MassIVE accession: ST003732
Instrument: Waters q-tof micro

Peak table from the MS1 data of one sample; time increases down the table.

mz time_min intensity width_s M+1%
713.527 3.97 1.6e3 5 -
837.533 3.97 1.4e3 2 -
829.681 3.97 5.2e3 3 -
563.505 3.97 4.6e3 4 43
504.480 3.97 1.4e3 2 -
688.522 3.98 4.6e3 2 -
742.570 3.98 2.4e3 3 -
884.608 3.98 1.8e3 3 -
693.527 3.98 1.4e3 2 -
692.543 3.99 6.8e3 4 20
773.532 3.99 4.5e3 3 -
774.548 3.99 3.3e3 3 -
748.548 3.99 2.8e3 3 -
702.544 3.99 1.5e3 2 -
678.543 3.99 1.4e3 2 -
928.595 4.00 8.0e3 3 60
802.572 4.00 3.4e3 3 -
636.498 4.00 2.9e3 3 40
623.385 4.00 2.9e3 3 -
817.602 4.00 1.9e3 4 -
814.544 4.00 8.2e3 5 57
714.545 4.00 7.9e3 2 -
778.610 4.00 5.3e3 2 -
712.527 4.00 3.9e3 6 -
721.556 4.00 3.3e3 4 73
701.553 4.00 1.4e3 4 -
721.547 4.00 3.4e3 4 -
715.502 4.00 3.1e3 2 -
779.625 4.00 1.3e3 2 -
760.576 4.01 6.3e3 3 -
734.500 4.01 1.6e3 3 -
739.543 4.01 1.5e3 2 -
909.548 4.01 7.6e3 2 51
935.562 4.01 7.3e3 2 45
760.588 4.01 6.8e3 2 44
777.613 4.01 6.6e3 3 -
756.481 4.01 2.3e3 4 -
161.133 4.01 1.8e3 5 -
799.597 4.01 1.3e3 3 -
890.639 4.02 4.3e3 2 45
